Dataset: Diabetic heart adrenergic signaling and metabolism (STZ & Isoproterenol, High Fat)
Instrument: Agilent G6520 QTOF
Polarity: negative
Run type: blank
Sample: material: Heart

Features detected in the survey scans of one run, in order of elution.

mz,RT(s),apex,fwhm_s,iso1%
846.650,312,6.2e2,12,-
176.897,313,7.5e2,15,-
345.085,313,5.4e2,7,-
233.041,314,8.3e2,18,-
465.122,314,7.6e2,9,-
1015.987,314,6.1e2,42,-
233.002,315,1.3e3,37,-
185.154,316,9.7e2,17,-
249.036,317,7.3e2,19,-
180.991,317,6.7e2,20,-
197.808,318,8.3e2,31,-
701.511,318,6.7e2,21,56
373.065,318,6.3e2,18,-
392.291,320,1.1e3,111,-
208.933,320,8.0e2,11,-
828.990,320,7.6e2,196,-
227.197,321,7.6e2,8,-
389.309,321,6.8e2,60,-
271.225,322,9.1e2,8,-
846.649,322,6.2e2,14,-
372.068,323,8.5e2,11,-
275.108,323,8.5e2,25,-
821.621,323,5.7e2,20,-
195.811,323,5.5e2,25,-
130.993,324,6.7e2,16,-
332.272,324,6.0e2,61,-
873.681,324,5.8e2,12,-
271.229,325,8.5e2,5,-
613.897,325,7.1e2,34,-
849.656,325,6.8e2,35,-
116.929,327,1.0e3,99,-
284.269,327,9.0e2,39,-
465.125,327,6.9e2,7,-
845.655,327,6.9e2,23,-
836.654,328,9.6e2,7,-
195.813,328,7.8e2,9,-
837.645,329,1.2e3,143,-
177.042,329,7.7e2,83,-
821.627,329,6.2e2,61,-
329.288,329,5.9e2,6,-
165.042,329,5.7e2,20,-
444.132,330,6.2e2,16,-
174.057,330,5.8e2,23,-
693.972,330,5.6e2,50,-
199.804,330,5.5e2,18,-
367.242,331,7.6e2,34,-
208.935,331,6.9e2,35,-
325.028,331,6.9e2,8,-
636.213,331,5.9e2,23,-
297.052,332,6.6e2,8,-
280.984,332,6.0e2,9,-
208.071,333,1.0e3,20,-
325.190,333,5.8e2,9,-
120.038,334,1.1e3,178,-
257.923,334,6.2e2,22,-
265.030,335,7.1e2,34,-
265.148,335,6.6e2,26,-
819.629,335,5.7e2,57,-
111.001,336,5.9e2,51,-
285.102,337,1.2e3,8,-
176.982,337,7.9e2,35,-
227.200,339,8.9e2,29,-
325.184,339,6.3e2,19,-
889.963,339,6.3e2,98,-
160.842,339,5.4e2,19,-
233.002,340,1.2e3,20,-
782.649,340,7.1e2,49,-
846.640,340,6.1e2,8,-
380.974,341,5.5e2,6,-
442.139,342,1.0e3,12,-
938.991,343,9.0e2,11,-
136.935,343,8.3e2,17,-
130.993,343,6.3e2,34,-
389.305,344,6.6e2,21,-
845.647,346,6.5e2,18,-
820.626,347,6.4e2,18,-
1015.993,347,5.9e2,36,-
725.509,347,5.9e2,33,-
208.069,348,8.7e2,9,-
176.899,349,6.1e2,8,-
407.158,350,6.4e2,27,-
465.142,351,7.6e2,10,-
848.632,352,5.5e2,7,-
819.623,352,5.3e2,7,-
289.060,353,1.3e3,28,-
233.039,353,8.5e2,8,-
844.638,353,6.1e2,44,-
332.268,353,6.1e2,22,-
281.249,354,1.1e3,80,-
227.196,354,7.3e2,17,-
316.880,354,5.9e2,19,-
862.660,355,8.7e2,23,-
199.006,355,8.5e2,12,-
174.059,356,5.8e2,21,-
208.938,356,5.6e2,8,-
444.136,356,5.5e2,8,-
873.693,357,6.0e2,42,-
838.646,357,6.0e2,96,-
209.071,357,5.3e2,4,-
367.246,358,7.9e2,26,-
